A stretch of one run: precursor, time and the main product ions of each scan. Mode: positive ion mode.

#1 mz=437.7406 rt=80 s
strong (>30%): 127.0870 155.0811 244.1292 380.2364
medium (5-30%): 98.0579 110.0684 124.0878 128.0924 156.0749 167.1160 168.0699 169.1224 186.1246 195.1126 203.0988 204.0728 212.1060 215.1378 221.0887 226.1540 229.1173 235.1138 246.1371 252.1324 252.1837 253.1379 259.1285 267.8926 298.1303 299.0956 372.2224 386.1355 421.1704 429.7064 430.1680 436.1652

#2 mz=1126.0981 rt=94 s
strong (>30%): 188.0690 205.0959 922.0161
medium (5-30%): 50.0617 130.0819 146.0593 185.0323 205.2415 206.1003 227.0786 243.0500 245.2333 265.1501 345.1441 408.2077 438.1744 503.2206 531.2026 589.2786 590.2827 591.3071 655.0950 738.1674 757.7389 825.3748 874.5446 891.7414 900.4831 916.3003 923.0180 926.0079 940.1990 942.1871 1025.7578 1089.2383 1106.3102

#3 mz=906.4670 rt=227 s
strong (>30%): 471.2567 906.4663
medium (5-30%): 86.0955 192.8526 195.0313 205.0940 212.1061 289.2426 297.1881 307.1807 325.1895 339.1665 343.1606 385.2004 410.2332 421.1375 426.6586 438.2326 439.2342 447.2345 452.1751 454.7531 472.2552 489.2417 500.2639 529.2650 533.1846 534.2382 560.3236 650.1141 676.8467 762.4155 763.4209 855.6141 903.4282 904.4163

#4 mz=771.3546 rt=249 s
strong (>30%): 207.1131 229.1557 235.1044 259.0909 277.1154 279.1732 337.1505 341.2153 364.1468 493.1942 494.2030 622.2518 640.2618
medium (5-30%): 86.0981 104.0156 110.0721 213.0844 215.1292 233.1308 236.1199 257.1357 263.1498 305.1111 315.1369 361.1530 390.1965 390.6646 408.2165 435.2213 443.2515 466.1979 475.1833 537.2592 570.3010 612.2696 641.2639

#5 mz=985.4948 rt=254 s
strong (>30%): 458.2225
medium (5-30%): 87.0432 211.2369 214.0952 245.1525 256.1260 286.1482 287.1602 292.0587 307.2640 328.1741 381.1322 415.1978 459.2199 485.2306 500.2554 521.2501 528.2734 530.2641 546.2870 559.2319 569.2661 571.3004 572.3086 590.2299 628.3417 669.3317 672.3283 855.3882 861.6014 861.8990 861.9690 872.4058 922.0043 975.9288 985.4905

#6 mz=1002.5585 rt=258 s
strong (>30%): 204.0844 373.1844 600.2992 602.3370 630.3841 669.3492 688.3491 773.4302 782.4165 783.4196 800.4255 816.4697 913.5196 914.5025 1002.5617
medium (5-30%): 84.0410 276.1483 314.1709 335.2053 385.2654 414.2108 441.2515 445.2694 461.2795 483.2409 501.2436 538.3889 543.2910 670.3457 687.3370 764.4111 784.4155 801.4284 801.4535 802.4459 817.4837

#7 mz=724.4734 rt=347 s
strong (>30%): 437.1928
medium (5-30%): 245.0750 252.2186 291.0407 402.2141 438.1926 439.1990 455.1934
weak (<5%): 197.1022 224.1111 245.1279 298.7899 308.2897 309.9359 310.2691 311.2076 334.2415 386.1671 409.1769 432.0341 516.8331 526.2121 543.0256 548.2537 586.3107 601.8296 644.2581

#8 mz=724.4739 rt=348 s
strong (>30%): 437.1923 438.1960
medium (5-30%): 310.2738 337.1042 439.1973 620.3309
weak (<5%): 86.0982 233.1431 245.0751 303.1561 367.4230 503.2129

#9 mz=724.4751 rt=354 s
strong (>30%): 437.1900
medium (5-30%): 74.0429 120.0796 136.0879 153.1050 172.1113 173.0959 187.0663 187.1044 187.1425 198.0916 199.1737 220.1530 225.1159 255.1423 260.0257 275.0692 305.2866 312.1553 331.1596 341.2204 357.2068 372.1516 392.1752 409.1821 435.2466 438.1957 439.1991 439.9081 470.2675 522.3116 534.1493 558.1991 621.4207 680.2751 692.4357

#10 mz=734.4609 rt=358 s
strong (>30%): 437.1915 438.1962
medium (5-30%): 84.0429 104.1104 146.0884 159.0928 184.0721 216.1510 228.1317 228.1917 268.9709 274.8351 286.2483 299.1577 303.1768 331.1450 351.0157 362.2324 368.0862 373.1877 411.8272 439.1979 440.1956 443.1954 457.2791 458.2020 466.9667 490.2898 494.1037 532.0057 607.0052 615.2437 656.0785 707.7307
weak (<5%): 320.0756 662.2183

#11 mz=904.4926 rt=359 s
strong (>30%): 490.2892
medium (5-30%): 431.2160 432.2152 491.2918 492.2848
weak (<5%): 490.8227

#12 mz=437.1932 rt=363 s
strong (>30%): 437.1927
medium (5-30%): 303.1206
weak (<5%): 48.9012 105.0318 108.0893 119.0786 120.0904 121.1002 133.1008 134.0639 147.1137 159.1128 161.1882 162.1689 169.0527 173.8996 180.9907 184.0739 187.1451 192.0776 199.0607 201.0993 216.0721 227.1149 229.9849 280.9922 294.1520 304.1222 305.1181 306.1259 332.2962 378.2120 384.0020 392.2064 409.9855 420.1793

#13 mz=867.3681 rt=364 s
strong (>30%): 453.1666
medium (5-30%): 437.1873 454.1705 455.1659 456.1651
weak (<5%): 490.2899

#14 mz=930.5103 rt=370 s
strong (>30%): 358.1721 516.3058
medium (5-30%): 471.2589 517.3057
weak (<5%): 360.1773 439.1954 503.1772 517.3789 520.2755

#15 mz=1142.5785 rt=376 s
strong (>30%): 337.2728 522.2823
medium (5-30%): 73.9454 104.1048 338.2747 339.2864 361.2703 417.2383 494.3235 504.3087 516.3068 517.3084 523.2869 544.2625 545.2689 546.2742 566.2340 567.2431
weak (<5%): 157.1031 184.0693 278.1835 300.6758 374.2289 425.8254 466.2494 518.2484 529.1527 619.3099 728.6021 1081.6490

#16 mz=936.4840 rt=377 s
strong (>30%): 337.2727 338.2764
medium (5-30%): 173.1271 233.1611 337.3223 445.2146 458.2297 504.2787 516.3010 517.3143 518.3130 521.2902 522.2801 522.3329 523.2836 643.2916
weak (<5%): 86.1000 104.1129 105.1112 129.0661 165.0013 171.1137 263.2359 312.9106 315.8361 316.3167 316.9853 336.2833 350.2650 457.2496 474.2069 481.1758 507.7891 522.1158 804.4251 875.9691

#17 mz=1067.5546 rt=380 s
strong (>30%): 337.2711 361.2732 544.2572
medium (5-30%): 86.1074 136.0762 184.0700 185.0759 203.1879 310.8675 338.2770 350.2620 358.1691 362.2759 437.1905 438.2125 440.2665 495.3333 500.2756 504.3032 520.3369 522.2788 522.3613 523.2961 524.2881 528.2544 528.2823 544.3275 545.2651 546.2803 547.2882 590.2431 591.2412 592.2551 593.2498 792.4050 972.5296

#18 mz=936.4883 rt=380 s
strong (>30%): 337.2735 338.2744
medium (5-30%): 97.0662 106.0499 129.1045 173.0226 186.0155 260.0415 261.1647 263.2422 311.2076 317.3252 338.1217 339.2793 340.2723 359.2571 361.2720 372.1323 417.2262 437.1978 516.3034 517.3145 518.3066 521.6573 522.2773 523.2498 524.2717 568.2427 585.3243 594.3525 605.5709 619.2665 650.8443 656.3890 849.4617 906.4597

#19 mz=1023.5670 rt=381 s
strong (>30%): 184.0716 337.2721 361.2729 478.2919 500.2716 520.3353 521.3444 542.3202 544.2676
medium (5-30%): 106.0488 129.0548 185.0731 218.0960 244.0895 260.0544 338.2723 362.2778 410.6943 457.2273 479.2993 483.2465 501.2722 502.2920 503.2982 504.3004 505.3211 522.2580 543.3224 544.3309 545.2551 545.3369 545.4052 546.2588 547.2785 548.2927 1021.5173

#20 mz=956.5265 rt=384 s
strong (>30%): 542.3214 543.3225
medium (5-30%): 337.2733 338.2768 361.2666 478.2895 482.3245 483.2466 484.2531 520.3401 542.3993
weak (<5%): 544.3287

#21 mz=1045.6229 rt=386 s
strong (>30%): 184.0723 520.3375 521.3405 542.3212 544.3403 545.3433
medium (5-30%): 125.0014 185.0782 186.0762 337.2669 338.2802 478.2906 483.2510 502.2891 507.2493 521.4210 522.2809 522.3447 524.2766 543.3238 546.3403 566.3173 567.3262 568.3370 569.3383 570.2820 590.3172 1040.6833 1041.6730 1042.6847
weak (<5%): 184.1083 361.2747 400.2945 463.7845 484.2473 545.2844

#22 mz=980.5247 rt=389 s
strong (>30%): 566.3188 567.3173
medium (5-30%): 91.0593 104.1081 184.0701 199.1811 203.1821 207.9962 257.2025 260.1920 337.2708 360.2182 363.2844 399.6860 455.1258 477.0462 478.2983 479.2936 483.2883 484.2834 502.2996 503.2993 507.2452 508.2565 508.3448 520.3455 542.3196 543.3241 569.3250 658.1517 669.2700 727.4429 922.0806
weak (<5%): 330.2625 544.4059 678.9940

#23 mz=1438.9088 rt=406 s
strong (>30%): 480.3088 522.3554 523.3588
medium (5-30%): 113.0008 159.1330 184.0670 216.0636 254.2086 278.2535 339.2868 340.2888 422.3055 440.3122 440.3796 462.3777 480.3817 480.4181 481.2070 481.3118 482.3082 496.3528 520.7230 544.3385 622.6059 766.6867 843.5458 959.5984 960.6198 961.6235 991.6182 1001.6516 1043.7035 1044.7441 1068.7053 1281.8701 1311.9009

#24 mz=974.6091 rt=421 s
strong (>30%): 464.3126 465.3175 508.3740 509.3764
medium (5-30%): 104.1077 173.0224 181.1512 185.0758 268.2312 292.3511 293.2954 310.3083 356.1215 365.3109 393.2188 463.2923 482.9959 486.2911 508.2742 509.2605 510.2864 510.3571 510.3916 522.3583 523.3492 530.3604 531.3710
weak (<5%): 175.0839 216.1012 217.1750 296.1430 339.3011 436.7280 438.3039 476.3824 492.3904

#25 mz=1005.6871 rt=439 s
strong (>30%): 184.0719 482.3228 524.3699 525.3723
medium (5-30%): 146.9884 185.0753 281.0689 355.0833 365.1401 367.3181 421.2885 481.2371 483.3260 483.3631 499.3004 504.3030 505.3075 506.3606 519.1224 525.4584 526.2903 526.3776 527.2936 528.3758 528.5129 530.3347 546.3508 547.3521 548.2956 604.3124 665.1710 724.2678 756.5367 846.4689 925.2112
weak (<5%): 464.3071

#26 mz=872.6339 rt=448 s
strong (>30%): 572.3660 573.3683
medium (5-30%): 146.9819 513.2940 514.2979 574.3718

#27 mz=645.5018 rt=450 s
strong (>30%): 345.2366
medium (5-30%): 346.2405 346.2691
weak (<5%): 345.2962

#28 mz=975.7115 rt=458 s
strong (>30%): 508.3772 510.3904 511.3950
medium (5-30%): 84.0775 104.1070 234.0940 257.1836 295.3123 444.4600 445.2622 466.3279 466.3923 471.2809 481.2196 488.3079 509.3826 510.2896 510.4974 511.2803 512.3863 513.3456 514.3192 527.1975 532.3682 533.3859 534.3879 589.2988 612.8473 616.6375 631.6205 677.4623 711.2675 725.1346 826.6730 854.6027 950.5177

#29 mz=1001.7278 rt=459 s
strong (>30%): 508.3731 510.3902 514.3220
medium (5-30%): 104.1055 105.1109 111.8897 117.0857 135.0046 233.1004 279.9567 366.1348 407.8990 461.2065 471.2823 473.3073 474.3560 492.3456 499.2913 509.3824 510.3163 511.3930 513.3994 515.3298 531.3568 532.3771 533.3828 534.3417 536.3069 538.3287 538.3977 546.3373 591.3222 606.4172 700.4808 773.2164 891.4277

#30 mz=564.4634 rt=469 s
strong (>30%): 270.2789 564.4575
medium (5-30%): 88.0739 89.0823 133.0968 138.0546 167.9809 168.1985 175.1078 176.0613 176.1194 184.0717 186.0699 195.0023 219.1514 237.1457 244.9446 260.1091 266.1390 271.2855 288.2827 319.8768 321.2074 322.2079 324.0179 332.9746 337.2724 365.1481 382.2554 418.2383 436.2386 463.1561 481.2327 501.2764 523.2982 562.3239

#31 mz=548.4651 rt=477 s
strong (>30%): 219.1749 270.2771 548.4673
medium (5-30%): 95.0807 102.0985 124.1101 135.0024 158.9624 161.0647 161.1378 164.9324 175.1340 177.1655 184.0755 185.1274 193.0819 203.1401 212.0614 220.1759 226.2710 240.1027 243.0627 251.1528 254.7951 256.7758 271.2755 272.1132 291.0747 305.2190 344.2259 399.2813 401.2619 447.3399 459.2580 491.4033 530.3473

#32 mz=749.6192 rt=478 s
strong (>30%): 184.0728
medium (5-30%): 185.0749 313.2721 525.3417 575.5059 576.4915 605.5543 606.5491 746.5892
weak (<5%): 95.0866 125.1309 131.0840 183.9581 747.6033

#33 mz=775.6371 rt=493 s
strong (>30%): 184.0725
medium (5-30%): 124.9993 185.0761 186.0762 339.2856
weak (<5%): 385.2682 772.6219 775.6329

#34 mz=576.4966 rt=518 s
strong (>30%): 219.1716 298.3081 576.4973
medium (5-30%): 101.0704 111.1152 173.1742 175.0918 177.1072 184.0725 184.8866 193.1011 196.0682 204.1468 205.0795 205.1165 220.1792 283.1289 299.3125 300.3175 305.2131 310.1878 316.1577 316.3167 325.2257 350.1967 350.2934 405.3697 415.0931 428.3685 461.3220 487.9015 519.2537 533.2305 534.4384 535.4407 536.4348

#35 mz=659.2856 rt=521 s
strong (>30%): 351.2256 659.2834
medium (5-30%): 86.0982 104.1130 180.0428 184.0741 189.1139 190.0938 190.1568 203.0833 206.8943 214.0171 227.1421 235.1783 264.2649 293.1201 315.2785 319.3792 331.1308 337.1665 350.7814 352.2276 352.2685 353.2332 366.1401 388.2054 391.1525 473.3507 486.3620 527.1843 582.2605 585.2383 590.3518 595.2548 639.2879 656.5119

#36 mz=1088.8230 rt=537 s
strong (>30%): 756.5514 757.5521
medium (5-30%): 697.4694 758.5582 782.5592 783.5699
weak (<5%): 577.4595 656.9554 756.7328 757.6810 783.5317

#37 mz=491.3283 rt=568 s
strong (>30%): 68.0786 103.0771 111.1152 113.1254 118.0903 119.0601 135.0232 173.1037 174.0925 184.0498 207.0715 239.1365 240.2783 264.2709 266.0805 298.2530 299.2619 300.2557 303.2426 307.1043 309.1002 313.0480 342.3126 370.8910 388.3167 415.2310 438.3792 453.0339 463.2756 475.2988 489.4311
medium (5-30%): 120.0825 158.9599 221.1215 231.1683 241.2654

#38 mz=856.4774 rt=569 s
strong (>30%): 184.0733 305.9787
medium (5-30%): 131.0816 147.0029 184.1037 185.0761 216.0283 229.9820 284.0027 306.0252 306.9801 307.9778 456.3741 503.3242 554.2514 573.4865 575.5163 576.5074 577.6165 675.5414 697.4943 758.5833 767.7268 793.6068 852.6927 856.4731
weak (<5%): 125.0997 180.9908 283.0262 318.1155 346.6976 599.4960 699.4785 799.5089 799.6066 854.5352

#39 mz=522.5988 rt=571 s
strong (>30%): 522.5972
medium (5-30%): 90.0644 92.0562 104.1090 124.9998 183.8288 184.0701 184.0904 221.1187 222.1249 251.0806 256.2189 265.2513 268.8083 270.3102 283.2598 284.3047 327.2752 336.7069 343.7063 349.2344 350.3798 356.3285 363.1680 368.3780 381.3233 421.4482 436.7662 441.3731 449.3607 460.2431 465.2549 478.5378 507.2257 507.5347 520.5796

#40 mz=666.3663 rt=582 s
strong (>30%): 509.1840 621.3091 622.3114
medium (5-30%): 64.0732 140.0704 184.0779 199.1476 215.0796 216.1552 223.0471 244.1825 253.1001 263.0118 271.2031 273.2191 279.1156 280.1165 283.2626 289.0836 303.0139 311.2966 356.2603 396.9645 433.1603 453.1195 455.2024 510.1733 528.1837 551.3298 565.2424 566.2518 566.2985 611.3126 623.3035 644.2930 645.2937

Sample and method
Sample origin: Homo sapiens
Mass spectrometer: maXis
Preparation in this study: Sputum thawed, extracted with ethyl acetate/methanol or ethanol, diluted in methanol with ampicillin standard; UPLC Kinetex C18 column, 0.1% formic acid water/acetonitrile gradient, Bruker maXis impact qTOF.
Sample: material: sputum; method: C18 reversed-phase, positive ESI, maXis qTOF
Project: Cross Sectional CF Sputum Samples
